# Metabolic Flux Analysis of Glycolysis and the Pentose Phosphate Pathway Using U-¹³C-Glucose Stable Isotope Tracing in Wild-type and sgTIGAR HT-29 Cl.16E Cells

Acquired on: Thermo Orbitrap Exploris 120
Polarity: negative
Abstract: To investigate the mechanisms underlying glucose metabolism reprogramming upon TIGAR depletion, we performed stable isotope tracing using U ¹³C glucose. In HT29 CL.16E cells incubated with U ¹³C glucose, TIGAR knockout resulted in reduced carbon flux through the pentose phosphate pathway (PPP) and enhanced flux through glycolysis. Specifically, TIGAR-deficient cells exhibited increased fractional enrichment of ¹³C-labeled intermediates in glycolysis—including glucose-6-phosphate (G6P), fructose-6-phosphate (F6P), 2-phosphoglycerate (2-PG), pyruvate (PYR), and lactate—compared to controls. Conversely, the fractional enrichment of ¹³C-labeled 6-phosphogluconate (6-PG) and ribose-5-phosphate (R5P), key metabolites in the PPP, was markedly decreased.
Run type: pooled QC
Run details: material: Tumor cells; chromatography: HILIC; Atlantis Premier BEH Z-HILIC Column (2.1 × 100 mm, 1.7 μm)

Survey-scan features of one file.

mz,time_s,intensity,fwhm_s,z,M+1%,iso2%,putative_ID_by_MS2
329.249,22,3.8e6,3,-,-,-,
363.252,22,3.0e6,3,1,17,-,
293.179,22,2.4e6,3,1,21,-,
707.313,23,9.5e6,2,1,49,-,
305.249,23,4.1e6,3,-,-,-,
751.248,23,1.4e6,2,1,53,59,
281.249,23,7.3e7,3,1,22,2,
681.297,23,1.7e7,2,1,40,69,
265.148,23,1.3e7,2,1,15,6,
203.087,23,7.9e6,4,-,-,-,
327.233,23,6.0e6,4,-,-,-,C22H31O2-
201.071,23,2.5e6,5,-,-,-,
745.503,23,1.9e6,3,-,-,-,
679.280,23,1.7e6,2,-,-,-,
297.302,23,1.5e6,3,-,-,-,
311.169,23,1.8e7,3,1,18,6,C17H27O3S-
303.233,23,1.1e7,3,1,20,-,
844.607,23,5.5e6,5,1,56,15,PC 36:2; C44H84NO8P [M+CH3COO]-
337.236,23,5.2e6,4,1,18,-,
269.249,23,4.1e6,4,1,18,-,
120.032,23,3.3e6,4,-,-,-,
746.512,23,3.2e6,4,1,56,-,
255.233,24,1.9e8,3,1,16,2,
816.576,24,1.6e7,5,1,44,-,PC 34:2; C42H80NO8P [M+CH3COO]-
202.079,24,1.5e7,4,1,13,-,
279.233,24,7.0e6,3,1,28,-,
301.217,24,6.2e6,3,1,25,-,
789.548,24,4.5e6,5,-,-,-,
267.233,24,4.3e6,3,1,14,-,
249.150,24,2.6e6,2,-,-,-,
748.524,24,1.8e6,3,-,-,-,
299.201,24,1.7e6,3,-,-,-,
93.021,24,1.6e6,5,-,-,-,
776.582,24,1.6e6,6,1,59,-,
253.217,24,2.6e7,3,1,18,5,
791.563,24,6.9e6,6,-,-,-,
241.217,24,6.6e6,3,1,16,-,
297.153,24,6.6e6,3,1,15,12,C16H25O3S-
773.540,24,1.4e6,6,1,62,-,
267.264,24,1.4e6,3,-,-,-,
277.217,24,1.4e6,3,-,-,-,
814.560,24,1.3e6,5,1,58,-,
720.496,24,2.5e6,4,1,45,-,C41H72NO7P [M-H]-
722.510,24,1.4e6,4,1,46,-,
356.263,24,1.4e6,4,-,-,-,
354.247,24,1.3e6,4,-,-,-,
227.202,25,1.6e7,3,1,17,-,
365.139,25,3.7e6,3,1,23,-,
790.560,25,1.5e7,6,-,-,-,
171.139,25,9.8e6,2,1,12,-,
788.545,25,8.7e6,6,-,-,-,PC 32:2; C40H76NO8P [M+CH3COO]-
762.531,25,6.0e6,5,1,48,-,
328.231,25,4.1e6,3,1,23,-,
213.186,25,3.1e6,3,1,11,-,
225.186,25,3.0e6,3,1,13,-,
135.045,25,1.6e6,2,-,-,-,
299.259,25,1.4e6,4,-,-,-,
144.045,25,1.3e6,2,-,-,-,
297.243,26,6.1e6,4,1,17,-,
195.139,26,2.2e6,2,-,-,-,C12H19O2-
792.568,26,2.0e6,5,1,20,-,
239.129,26,1.6e6,2,-,-,-,
295.228,26,1.6e6,3,1,22,-,
734.461,26,1.4e6,5,1,43,-,
199.170,26,9.9e6,3,1,13,-,
269.212,26,3.5e6,4,1,18,-,
121.029,26,2.5e6,1,-,-,-,C7H5O2-
138.020,26,2.5e6,2,-,-,-,
185.155,27,4.0e6,2,1,12,-,
708.446,27,1.8e6,4,1,36,-,
269.131,27,4.7e6,3,1,21,-,
271.228,27,2.3e6,4,1,18,-,
608.357,28,3.4e6,5,1,35,8,C29H55NO10P-
353.049,28,2.9e6,3,1,17,-,
241.073,28,2.4e6,2,1,13,-,
183.005,28,1.8e6,2,-,-,-,
171.139,29,7.6e6,2,1,10,-,
118.993,29,3.0e6,2,-,-,-,
293.176,29,5.2e6,3,1,19,-,
236.105,29,2.2e6,3,1,15,-,
580.326,29,2.2e6,6,1,34,-,
215.002,29,1.3e6,2,-,-,-,
554.289,30,2.5e6,5,1,31,-,
157.123,31,2.0e7,3,1,9,-,
552.273,31,5.8e6,5,1,31,-,
187.007,32,3.5e6,2,-,-,-,
269.139,32,1.6e6,3,1,14,-,
528.273,32,7.2e6,4,1,28,-,C26H43NO8P-
506.289,32,4.8e6,4,1,27,6,C24H45NO8P-
786.529,32,1.3e6,3,1,54,-,
580.362,32,1.1e7,3,1,33,-,
526.258,32,6.4e6,4,1,30,-,C26H41NO8P-
143.108,32,4.5e6,2,1,9,-,
478.258,32,3.2e6,3,1,27,-,C22H41NO8P-
329.233,32,2.5e6,3,1,27,-,
582.377,32,2.4e6,3,1,37,7,
835.534,32,1.5e6,2,1,46,13,
758.498,32,1.5e6,3,1,49,-,
833.518,32,1.4e6,2,1,54,-,
760.513,32,1.3e6,3,1,43,-,
554.346,33,1.3e7,3,1,28,5,C26H53NO9P-
209.155,33,1.2e7,2,1,14,-,
253.145,33,5.6e6,2,1,16,-,
552.331,33,5.2e6,2,1,31,-,
540.367,33,2.7e6,2,1,26,4,
480.310,33,2.4e6,2,1,25,-,
120.032,33,2.0e6,3,-,-,-,
303.064,33,1.9e6,2,1,17,34,
464.315,33,1.5e6,2,1,26,-,
807.503,33,1.5e6,2,1,53,18,
199.134,33,1.3e6,2,1,13,-,
478.294,33,4.9e6,2,1,24,-,
500.278,33,4.6e6,2,1,27,-,
381.192,33,4.1e6,2,-,-,-,
524.278,33,4.0e6,2,1,29,-,LPE 22:6; C27H44NO7P [M-H]-
498.263,33,3.5e6,2,1,28,-,LPE 20:5; C25H42NO7P [M-H]-
436.283,33,3.1e6,2,1,21,-,
134.047,33,2.0e6,2,-,-,-,C5H4N5-
450.263,33,1.5e6,2,1,29,-,
526.316,33,1.5e6,2,1,29,-,
526.294,33,1.4e6,2,1,29,-,
242.176,34,5.1e6,2,1,14,-,
192.049,34,3.5e6,2,1,11,-,C10H10NOS-
289.102,34,1.3e6,2,-,-,-,
146.966,35,1.9e6,3,-,-,-,
112.986,36,3.8e6,4,1,3,-,
146.966,37,2.2e6,2,-,-,-,
168.067,58,4.6e6,5,1,9,-,pyridoxine; C8H11NO3 [M-H]-
150.056,58,2.8e6,5,1,9,-,C8H8NO2-
166.051,59,2.6e6,5,1,9,1,Pyridoxal; C8H9NO3 [M-H]-
353.049,67,6.2e6,10,1,21,4,
183.066,67,1.2e7,5,1,9,1,
101.061,69,1.3e6,8,1,7,-,
146.966,78,3.3e6,54,-,-,-,
126.905,82,1.9e6,3,-,-,-,
243.062,85,2.0e6,5,1,11,2,
197.906,97,2.4e6,3,-,-,-,
93.021,97,1.5e6,3,-,-,-,
106.918,97,1.4e6,2,-,-,-,
249.892,97,1.3e6,4,-,-,-,
243.899,97,8.6e7,3,-,-,-,
209.949,97,5.0e7,3,1,12,14,
245.895,97,3.4e7,3,-,-,-,
198.904,97,3.1e7,4,-,-,-,
244.897,97,2.6e7,4,1,7,4,
146.966,97,6.1e6,17,-,-,-,
247.892,97,4.8e6,3,-,-,-,
152.911,97,4.7e6,4,-,-,-,
202.079,97,4.2e6,3,1,10,-,
225.927,97,2.8e6,3,-,-,-,
120.032,97,2.6e6,3,-,-,-,
203.087,97,2.0e6,4,-,-,-,
401.899,97,1.8e6,4,-,-,-,
241.899,97,1.6e6,4,-,-,-,
231.944,97,1.5e6,4,-,-,-,
571.854,97,1.3e6,4,-,-,-,
199.902,97,1.3e6,3,-,-,-,
195.906,97,1.9e6,4,-,-,-,
334.978,99,1.8e6,3,-,-,-,
141.017,107,2.3e6,42,-,-,-,
151.026,112,2.3e6,4,1,6,-,
146.966,117,3.0e6,14,-,-,-,
267.073,121,1.8e6,4,1,12,-,
202.079,132,1.5e6,6,1,11,-,
164.072,133,6.6e7,5,1,11,-,C9H11NO2 [M-H]-
147.045,133,1.1e7,4,1,10,-,
351.132,133,6.0e6,4,1,19,3,
296.073,133,1.6e6,3,1,9,-,
233.078,133,1.5e6,4,1,9,-,
269.055,133,1.4e6,4,1,10,37,C8H14ClN2O6-
246.075,133,3.3e6,7,1,13,2,
249.049,133,2.9e6,6,1,9,-,
72.009,134,1.5e6,5,-,-,-,
120.032,135,1.6e6,2,1,5,-,
120.032,138,1.4e6,1,-,-,-,
215.065,139,1.8e6,5,1,6,-,
283.164,140,5.3e6,4,1,12,1,
212.090,140,4.1e6,5,1,9,-,
146.966,140,3.6e6,11,-,-,-,
130.087,140,9.2e7,4,1,7,-,
120.032,143,1.4e6,2,-,-,-,
132.012,146,1.3e6,2,-,-,-,
216.990,147,1.3e6,6,1,5,-,
166.018,150,1.5e6,4,1,5,5,
132.012,150,4.1e6,4,1,5,5,
285.087,151,1.3e6,7,-,-,-,
283.164,151,3.6e6,4,1,14,-,
212.090,151,2.8e6,5,1,9,-,
130.087,152,9.4e7,4,1,0,-,
131.091,152,6.3e6,4,1,6,-,
202.079,152,1.9e6,5,-,-,-,
203.082,153,1.6e7,4,1,13,-,
143.046,156,3.3e6,2,-,-,-,
233.078,159,1.1e7,5,1,10,2,C8H13N2O6-
143.046,159,1.0e7,4,1,6,1,
296.074,159,9.3e6,5,1,9,2,
269.055,159,6.0e6,5,1,11,34,
120.032,159,1.6e6,3,1,5,-,
281.108,159,1.3e6,7,1,14,5,
251.097,159,1.3e6,7,1,12,6,
152.002,161,5.6e6,5,1,3,5,C3H6NO4S-
148.044,165,2.6e6,4,1,6,5,
230.047,165,1.3e6,4,1,9,5,
146.966,167,2.7e6,7,-,-,-,
89.024,168,1.1e7,1,1,4,1,
171.947,169,1.8e6,10,-,-,-,
120.032,169,2.5e6,4,-,-,-,
93.021,169,1.3e6,3,-,-,-,
201.038,170,4.3e6,6,-,-,-,
80.917,170,1.6e6,3,-,-,-,
78.919,170,1.3e6,4,-,-,-,
89.024,171,1.1e8,5,1,4,1,
218.103,171,8.9e7,3,1,10,1,C9H16NO5-
88.040,171,1.7e7,3,1,1,-,C3H6NO2-
186.046,171,1.3e7,5,1,2,26,
303.081,171,5.7e6,3,1,10,-,
437.214,171,3.8e6,3,1,20,4,
330.117,171,3.7e6,4,1,13,-,
316.121,171,3.0e6,3,1,16,-,
146.082,171,2.9e6,3,-,-,-,C6H12NO3-
202.079,171,2.4e6,5,1,17,-,
459.196,171,2.3e6,2,1,18,-,
318.029,171,1.9e6,4,1,16,-,
187.042,171,4.9e7,5,1,7,1,
243.968,171,1.4e6,6,-,-,-,
120.032,173,2.3e6,2,-,-,-,
90.028,174,1.8e6,3,-,-,-,
146.966,174,2.8e6,9,-,-,-,
130.087,179,1.7e6,29,-,-,-,C6H12NO2-
89.024,181,7.5e6,9,-,-,-,
198.075,185,2.2e6,6,1,8,-,C7H13NNaO4-
255.133,185,1.5e6,5,1,12,4,
116.072,186,4.1e7,5,1,6,-,
120.032,187,1.7e6,2,-,-,-,
117.075,187,1.7e6,4,-,-,-,
146.966,189,2.9e6,15,-,-,-,
87.045,191,4.4e6,2,1,4,-,
114.056,192,4.4e6,1,1,10,-,
120.032,193,1.3e6,2,-,-,-,
114.056,196,5.4e7,4,1,5,-,C5H8NO2-
196.059,196,2.5e6,6,-,-,-,
115.059,197,3.0e6,2,-,-,-,
146.966,200,4.6e6,12,-,-,-,
265.044,201,2.3e7,4,1,10,1,
383.122,201,1.6e7,3,1,21,3,C18H20N2NaO6-
163.040,201,4.7e6,4,1,10,-,
405.104,201,3.6e6,4,1,23,3,
399.096,201,2.5e6,3,1,19,7,
202.079,201,2.4e6,4,1,11,-,
116.072,201,2.3e6,7,-,-,-,
586.179,201,1.4e6,3,1,30,8,
180.067,201,6.3e7,4,1,10,-,
120.032,201,2.2e6,2,-,-,-,
238.025,201,1.7e6,5,1,11,31,
119.050,201,1.6e6,2,1,10,-,
146.046,202,3.2e6,3,1,6,-,C5H8NO4-
231.023,202,2.1e6,3,1,6,-,
202.049,202,1.9e6,5,-,-,-,
102.020,202,1.7e6,3,-,-,-,C3H4NO3-
89.024,202,2.4e6,3,-,-,-,
262.070,202,2.1e6,5,-,-,-,
141.017,204,3.3e6,34,1,4,1,
197.808,206,4.9e6,3,1,5,51,
195.811,206,3.7e6,3,1,3,-,
153.869,206,1.7e6,2,-,-,-,
134.895,206,2.0e7,3,-,-,-,
136.892,206,6.0e6,3,-,-,-,
92.928,206,4.3e6,2,-,-,-,
217.048,206,3.1e6,2,1,6,32,
135.895,206,2.2e6,3,1,6,35,
268.801,206,1.9e6,2,-,-,-,
116.929,206,1.3e6,2,-,-,-,
215.033,207,7.2e7,2,1,7,33,
163.840,207,1.3e7,2,-,-,-,
165.837,207,1.3e7,2,-,-,-,
367.105,207,1.0e7,2,1,14,3,
164.840,207,5.9e6,2,-,-,-,
162.842,207,5.5e6,2,-,-,-,
94.925,207,4.7e6,2,-,-,-,
160.842,207,4.2e6,2,-,-,-,
167.834,207,4.0e6,2,1,18,10,
162.839,207,3.4e6,3,-,-,-,
166.835,207,3.2e6,2,-,-,-,
366.109,207,2.7e6,2,-,-,-,
194.906,207,2.1e6,3,-,-,-,
270.798,207,1.3e6,2,-,-,-,
471.079,207,1.3e6,1,-,-,-,
283.030,207,7.6e6,2,1,9,-,
319.006,207,4.5e6,2,1,15,36,
130.889,207,2.5e6,2,-,-,-,
128.892,207,2.3e6,2,-,-,-,
282.033,207,1.6e6,2,-,-,-,
265.019,207,1.6e6,2,-,-,-,
218.103,209,2.1e6,10,1,10,-,pantothenic acid; C9H17NO5 [M-H]-
89.024,210,4.7e6,6,-,-,-,
134.865,210,3.6e6,8,-,-,-,
136.863,210,1.4e6,7,-,-,-,
128.035,211,1.4e8,3,1,0,1,C5H6NO3-
129.039,211,7.9e6,5,1,11,9,
132.868,211,4.6e6,4,-,-,-,
118.993,211,2.6e6,3,-,-,-,
120.032,211,2.5e6,3,-,-,-,
94.925,211,2.0e6,4,-,-,-,
118.993,212,2.5e6,3,-,-,-,
117.019,212,1.8e6,2,-,-,-,C4H5O4-
132.868,212,4.5e6,3,-,-,-,
92.928,213,3.7e6,5,-,-,-,
94.925,213,2.7e6,2,-,-,-,
74.025,213,2.5e6,2,-,-,-,
102.020,213,1.3e6,6,-,-,-,
128.892,214,1.4e6,2,-,-,-,
168.989,215,1.3e6,13,-,-,-,
146.046,215,1.5e7,3,1,6,1,
116.035,215,7.1e6,3,1,4,-,
74.025,215,4.1e6,3,1,4,-,
130.889,215,2.3e6,5,-,-,-,
93.021,215,1.3e6,2,-,-,-,
98.025,215,1.3e6,3,-,-,-,
283.030,216,4.5e6,4,1,7,-,
319.006,216,4.0e6,5,1,17,38,
128.892,217,2.1e6,3,1,15,-,
289.070,217,1.1e7,3,1,10,35,
92.928,217,7.7e6,5,-,-,-,
162.842,217,7.5e6,3,1,3,110,
94.925,217,5.2e6,4,-,-,-,
166.836,217,4.5e6,3,-,-,-,
194.906,217,2.0e6,3,-,-,-,
168.832,217,1.6e6,3,-,-,-,
112.922,217,1.4e6,12,-,-,-,
155.911,217,1.3e6,4,-,-,-,
165.837,217,1.3e7,3,-,-,-,
163.840,217,1.2e7,4,-,-,-,
167.834,217,4.6e6,3,1,5,12,
135.895,217,2.7e6,4,1,7,32,
120.032,217,2.4e6,2,-,-,-,
268.801,217,2.3e6,3,-,-,-,
134.895,218,2.3e7,5,1,1,34,
203.087,218,1.6e6,11,-,-,-,
270.798,218,1.5e6,3,-,-,-,
93.021,218,1.4e6,1,-,-,-,
146.046,218,1.5e7,3,1,6,-,
116.035,218,6.4e6,2,-,-,-,
202.079,218,3.7e6,11,1,11,-,
197.808,218,3.5e6,4,-,-,-,
195.811,218,2.6e6,3,-,-,-,
199.805,218,1.9e6,4,1,16,27,
153.869,218,1.4e6,3,-,-,-,
74.025,218,3.6e6,2,-,-,-,
94.925,218,2.7e6,3,-,-,-,
114.056,218,2.5e6,9,1,7,-,
182.930,218,1.4e6,3,1,11,47,
93.021,219,1.3e6,2,-,-,-,
367.105,220,1.3e7,3,1,15,3,
366.109,220,3.3e6,3,-,-,-,
120.032,220,2.5e6,4,-,-,-,
112.986,221,6.8e6,13,-,-,-,
179.056,221,3.8e6,5,1,6,-,
383.065,221,1.5e6,2,-,-,-,
307.084,221,1.4e6,2,-,-,-,
89.024,222,1.0e7,14,1,3,-,
101.024,222,2.2e6,2,1,6,-,
113.024,222,4.0e6,4,1,6,-,
71.014,222,4.6e6,4,1,4,-,
85.029,222,2.5e6,4,1,4,-,
119.035,222,1.7e6,5,1,5,-,
93.021,224,1.4e6,2,-,-,-,
120.032,224,2.8e6,2,-,-,-,
132.946,224,2.3e6,9,-,-,-,
128.035,225,2.6e6,14,-,-,-,
328.900,225,1.6e6,8,1,8,-,
89.024,227,3.8e6,6,-,-,-,
152.996,227,1.7e6,2,-,-,-,
434.948,229,2.7e6,12,1,16,23,
156.991,229,9.1e7,8,1,5,8,
352.945,229,4.4e7,7,1,10,22,
450.922,229,2.9e7,7,1,11,30,
254.968,229,1.8e7,8,1,7,16,
646.876,229,1.6e7,7,1,15,47,
548.899,229,1.5e7,7,1,14,38,
744.853,229,8.3e6,7,1,20,55,
842.830,229,4.7e6,7,1,19,64,
940.807,229,2.3e6,7,1,23,66,
728.879,229,1.3e6,9,-,-,-,
650.873,229,1.3e6,7,1,18,11,
202.079,229,3.9e6,8,1,9,-,
686.811,229,1.9e6,9,1,17,52,
784.788,229,1.9e6,8,1,15,52,
203.087,229,1.8e6,7,-,-,-,
630.902,229,1.7e6,10,-,-,-,
882.765,229,1.3e6,8,1,31,64,
532.925,230,1.4e6,11,1,20,-,
238.994,231,1.9e6,13,-,-,-,
152.996,231,4.0e6,3,1,6,-,
336.971,231,3.5e6,12,-,-,-,
141.017,233,8.8e6,22,1,5,1,
89.024,234,2.2e6,16,-,-,-,
112.986,234,1.7e6,17,-,-,-,
118.051,234,2.4e6,5,-,-,-,
113.024,234,1.6e6,3,1,6,-,
161.046,234,1.5e6,3,1,7,-,
